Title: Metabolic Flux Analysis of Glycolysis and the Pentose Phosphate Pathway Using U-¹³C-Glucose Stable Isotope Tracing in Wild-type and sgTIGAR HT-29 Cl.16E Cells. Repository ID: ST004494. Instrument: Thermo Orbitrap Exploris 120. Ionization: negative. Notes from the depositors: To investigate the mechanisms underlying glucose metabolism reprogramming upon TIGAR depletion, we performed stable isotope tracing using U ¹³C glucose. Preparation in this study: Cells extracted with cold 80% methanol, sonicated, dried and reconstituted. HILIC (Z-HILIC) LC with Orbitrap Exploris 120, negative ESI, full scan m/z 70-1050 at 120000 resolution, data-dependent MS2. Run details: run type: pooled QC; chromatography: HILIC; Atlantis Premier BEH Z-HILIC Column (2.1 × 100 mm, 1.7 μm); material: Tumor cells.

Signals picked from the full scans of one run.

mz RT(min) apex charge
920.0459 4.20 2.0e6 -
526.9871 4.20 1.7e6 -
455.0130 4.20 7.8e5 -
714.0519 4.20 5.4e5 -
633.0347 4.20 2.3e8 1
715.0376 4.20 2.2e8 1
551.0317 4.20 2.1e8 1
469.0287 4.20 1.4e8 1
961.0461 4.20 5.9e7 1
1043.0495 4.20 3.5e7 1
470.0100 4.20 5.6e5 -
905.0098 4.20 5.6e5 -
1002.5490 4.21 4.0e6 1
879.0433 4.22 7.8e7 1
1003.0490 4.22 2.3e6 -
797.9945 4.22 4.4e5 -
799.0457 4.23 7.2e6 -
920.5473 4.23 1.1e6 -
796.9446 4.23 8.3e5 -
472.0364 4.23 7.3e5 -
717.0425 4.24 1.3e7 -
986.0114 4.24 2.2e6 -
469.0722 4.24 8.2e5 -
822.0058 4.25 1.4e6 -
932.0253 4.25 1.2e6 -
973.5291 4.25 9.5e5 -
783.0740 4.25 8.6e5 -
701.0730 4.25 6.1e5 -
1026.5107 4.25 3.5e5 -
1014.0296 4.26 2.3e6 1
921.0470 4.26 5.6e5 -
732.0157 4.27 5.5e5 -
575.9966 4.27 4.1e5 -
985.0078 4.28 6.7e6 -
1014.5309 4.28 1.3e6 -
390.0329 4.28 5.2e5 -
1031.0244 4.28 4.0e5 -
904.0083 4.29 1.6e6 -
591.0236 4.29 6.3e5 -
610.9887 4.29 3.7e5 -
947.0329 4.29 3.7e5 -
738.9987 4.29 5.0e6 1
987.0130 4.29 7.9e5 -
633.1229 4.29 3.9e5 -
949.0227 4.29 3.0e5 -
891.0253 4.30 8.7e5 -
764.0374 4.30 7.9e5 -
1010.0406 4.30 5.5e5 -
529.0689 4.30 4.3e5 -
846.0387 4.30 4.1e5 -
436.0252 4.30 3.2e5 -
821.0015 4.31 5.5e6 -
657.9993 4.31 7.9e5 -
682.0337 4.31 7.5e5 -
600.0299 4.31 5.5e5 -
973.0271 4.31 1.9e6 -
903.0046 4.32 6.6e6 -
895.0167 4.32 1.0e6 1
509.0212 4.32 7.3e5 -
823.0063 4.32 4.7e5 -
814.0175 4.32 3.6e5 -
731.0118 4.33 2.0e6 -
574.9927 4.33 2.0e6 -
410.9871 4.33 1.2e6 -
1026.0090 4.33 9.3e5 -
977.0196 4.33 8.9e5 -
741.0032 4.33 4.2e5 -
862.5039 4.35 3.8e5 -
468.9850 4.35 3.7e5 -
650.0110 4.35 3.6e5 -
656.9959 4.36 3.5e6 -
567.0059 4.36 1.3e6 -
813.0144 4.36 1.3e6 -
427.0184 4.36 6.1e5 -
944.5087 4.36 4.2e5 -
733.0141 4.36 3.3e5 -
862.0028 4.37 6.4e5 -
1026.5112 4.37 5.6e5 -
985.5087 4.37 5.2e5 -
914.9849 4.37 3.7e5 2
492.9903 4.38 9.0e5 1
944.0047 4.38 7.1e5 -
423.1119 4.38 4.9e5 -
485.0023 4.38 4.9e5 -
873.9836 4.38 4.1e5 -
649.0090 4.39 1.8e6 -
832.9826 4.39 4.5e5 -
1037.9884 4.39 4.2e5 2
447.0341 4.39 4.0e5 1
996.9894 4.39 5.0e5 1
1000.9815 4.39 3.8e5 1
1008.9694 4.40 7.0e5 -
955.9874 4.40 4.6e5 2
918.9788 4.40 4.4e5 -
791.9816 4.40 4.1e5 2
779.9992 4.40 3.1e5 -
738.0595 4.42 9.5e5 1
574.0537 4.42 7.5e5 -
492.0507 4.42 7.0e5 -
902.0650 4.42 5.0e5 1
410.0476 4.42 4.3e5 -
836.9764 4.42 3.3e5 1
967.9676 4.42 3.2e5 -
820.0624 4.42 8.2e5 1
656.0567 4.42 8.0e5 1
984.0685 4.42 4.3e5 -
636.0098 4.44 3.4e5 -
885.9639 4.44 3.3e5 -
390.0003 4.44 3.2e5 -
926.9655 4.44 6.2e5 -
844.9627 4.44 4.0e5 1
554.0073 4.44 3.6e5 1
672.9703 4.45 3.0e5 -
754.9727 4.46 4.0e5 1
648.0460 4.50 5.8e5 1
754.0101 4.50 4.7e5 1
672.0071 4.50 4.1e5 -
836.0132 4.50 3.9e5 1
730.0491 4.50 3.6e5 1
918.0160 4.50 3.5e5 1
402.0368 4.51 5.5e5 1
566.0430 4.51 5.3e5 1
484.0399 4.51 4.6e5 1
769.0210 4.51 4.1e5 1
851.0243 4.51 2.9e5 1
663.0571 4.52 4.6e5 1
581.0539 4.52 4.3e5 1
687.0181 4.52 3.6e5 1
866.0351 4.52 2.9e5 1
596.0648 4.53 4.6e5 1
417.0477 4.53 4.5e5 1
678.0678 4.53 4.5e5 1
499.0508 4.53 4.0e5 -
784.0322 4.53 3.7e5 1
693.0788 4.53 3.6e5 1
514.0617 4.53 3.5e5 -
799.0434 4.53 3.3e5 1
702.0290 4.53 3.2e5 1
881.0465 4.53 2.8e5 1
633.0352 4.62 4.0e5 1
551.0322 4.62 4.4e5 1
469.0291 4.62 4.4e5 1
656.9964 4.63 5.3e5 1
738.9994 4.63 4.1e5 1
574.9932 4.63 3.8e5 1
410.9871 4.63 3.5e5 1
481.0082 4.67 3.7e5 1
563.0114 4.67 3.1e5 1
399.0049 4.68 2.9e5 1
737.2252 4.68 9.0e5 1
655.2223 4.68 6.2e5 1
573.2192 4.68 5.9e5 1
912.3243 4.68 5.3e5 1
819.2280 4.68 4.8e5 1
830.3216 4.68 4.5e5 1
398.1195 4.68 4.4e5 1
784.1493 4.68 3.9e5 1
994.3273 4.68 3.8e5 1
428.2148 4.68 3.6e5 1
656.1077 4.68 2.9e5 1
424.5788 4.70 1.0e6 2
446.1513 4.72 5.9e5 1
520.1882 4.73 5.3e5 1
415.1455 4.75 7.3e5 1
478.1412 4.76 5.5e5 1
656.9967 4.80 3.4e5 1
417.5712 4.89 4.3e5 2
410.9872 4.92 3.2e5 -
451.0862 5.11 4.1e6 1
688.1239 5.11 1.5e6 1
925.1610 5.11 1.0e6 1
521.9835 5.11 6.5e5 1
533.0894 5.11 6.1e5 1
770.1267 5.11 5.7e5 1
615.0923 5.11 5.3e5 1
903.1782 5.11 4.7e5 1
852.1295 5.11 3.6e5 1
473.0688 5.11 3.5e5 1
697.0953 5.11 3.5e5 1
759.2436 5.12 3.7e6 1
556.1645 5.12 5.0e5 1
607.1838 5.12 1.3e6 1
688.2053 5.12 2.9e5 1
664.1178 5.26 4.6e5 1
644.0387 5.31 1.3e6 1
724.0759 5.31 6.5e5 -
806.0789 5.31 5.5e5 1
706.0650 5.31 4.7e5 1
726.0414 5.31 4.7e5 1
562.0354 5.32 2.9e6 1
684.0833 5.32 2.3e6 1
744.1043 5.32 9.7e5 1
578.0086 5.32 3.0e5 1
540.0535 5.33 3.4e7 1
662.1014 5.33 1.0e7 1
753.0523 5.33 3.6e5 1
993.6551 5.33 3.4e5 2
831.1361 5.34 3.8e6 1
853.1179 5.34 2.7e6 1
1022.1522 5.34 1.6e6 1
